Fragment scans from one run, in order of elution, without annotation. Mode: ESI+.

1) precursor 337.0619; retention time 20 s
62.9825:25
132.0033:130
138.0525:56
146.0188:52
160.0344:27
164.0293:20
175.0453:67
178.0086:44
203.0766:130
204.0243:249
217.0558:56
221.0872:52
233.0508:48
235.0668:16
247.0665:67
261.0454:30
279.0562:142
337.0617:999

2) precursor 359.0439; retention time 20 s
62.9824:60
132.0032:68
134.0188:35
138.0525:35
146.0187:28
160.0346:21
189.0609:17
199.9906:141
204.0242:116
226.0061:32
255.0326:72
257.0483:68
269.0483:450
271.0640:17
287.0589:141
301.0381:118
315.0538:43
359.0435:999

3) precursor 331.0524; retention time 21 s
56.9648:212
125.1075:84
142.0177:49
164.0230:89
172.0281:58
181.0647:96
199.0755:199
201.0548:60
217.0859:76
225.0546:520
231.0651:53
243.0652:493
251.0337:50
261.0757:98
269.0444:308
287.0549:782
305.0655:253
331.0511:999

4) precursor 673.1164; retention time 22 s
199.9911:52
203.0765:39
204.0247:71
217.0558:46
279.0556:44
315.0801:535
337.0619:999
359.0421:34
381.0256:332
570.2757:35
673.1193:57

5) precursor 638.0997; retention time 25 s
132.0656:321
160.0604:999
293.0978:664

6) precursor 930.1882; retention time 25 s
132.0657:229
160.0603:847
247.0934:34
293.0979:999
775.3656:35

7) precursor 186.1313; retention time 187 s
61.0112:355
62.9904:92
75.0268:305
77.0060:154
79.0215:498
84.9603:176
93.0371:444
95.0164:260
107.0526:128
145.1044:256
163.1149:999
181.9526:69

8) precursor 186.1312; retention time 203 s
61.0112:368
62.9903:72
75.0268:240
77.0059:102
79.0216:488
81.0007:53
83.0863:45
84.9603:94
93.0371:533
95.0163:242
107.0529:147
139.0392:42
145.1041:200
162.9069:71
163.1147:999
175.0312:37
181.1248:59
186.1304:51

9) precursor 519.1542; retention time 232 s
56.9657:111
89.9932:50
98.9745:48
156.9194:51
158.0005:46
199.9998:47
235.0643:83
253.0746:999
253.0986:81
271.0851:626
297.0648:135
315.0756:109
431.1745:158
447.0395:58

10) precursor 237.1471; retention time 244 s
54.0132:29
125.0320:38
126.1398:33
133.9842:39
135.0807:87
177.8375:37
181.0859:136
187.9205:39
195.1387:178
237.1471:999

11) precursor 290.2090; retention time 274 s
112.0018:67
166.0737:69
213.2068:76
290.2094:999

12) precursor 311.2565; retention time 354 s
83.0821:53
246.9769:100
308.7898:106
311.2552:999

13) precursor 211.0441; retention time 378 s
82.0637:33
106.8583:37
119.9573:999
137.9675:395
151.0110:66
152.0068:464
160.9849:37
168.0766:90
169.0801:37
169.9850:85
187.9951:175

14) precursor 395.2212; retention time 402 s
116.9719:305
116.9848:154
131.0002:237
145.0160:243
158.9955:323
170.9951:201
173.0106:677
174.9900:662
177.0054:436
185.0110:151
187.0264:206
189.0058:731
199.0265:160
203.0214:168
313.1664:493
331.1777:999
349.1884:655
367.1992:149

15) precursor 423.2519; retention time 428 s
116.9721:284
116.9844:233
131.0004:160
143.0003:150
145.0160:196
158.9952:245
173.0108:488
174.9901:671
177.0057:433
181.0524:158
185.0105:214
187.0268:251
189.0058:848
195.0682:178
203.0212:253
341.1988:542
359.2090:999
377.2198:544

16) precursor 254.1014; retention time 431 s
152.0067:208
172.0867:181
195.0125:999
254.1014:428

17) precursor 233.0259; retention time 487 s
57.0486:58
83.0609:84
87.9776:386
104.0087:999
105.0041:198
108.0329:53
137.0207:47
142.8617:54
147.0139:309
150.0665:254
151.0695:61
156.9863:49
215.0194:53

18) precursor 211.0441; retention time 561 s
50.0170:57
79.9391:53
151.0110:111
152.0066:999
158.1104:62
168.0762:135
169.0806:92
170.0300:359

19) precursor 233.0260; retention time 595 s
69.9391:36
83.0611:85
87.9775:481
100.0438:44
104.0087:999
105.0037:145
127.8797:40
147.0140:282
148.0876:48
150.0661:100
151.0701:47
169.7968:47

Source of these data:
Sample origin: Homo sapiens
MS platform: Q Exactive
Run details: time: visit T1; treatment: anti-inflammatory diet; method: C18 reverse phase, ESI positive, Q Exactive; material: blood plasma; extract: methanol-water (1:1); clinical group: rheumatoid arthritis
Project: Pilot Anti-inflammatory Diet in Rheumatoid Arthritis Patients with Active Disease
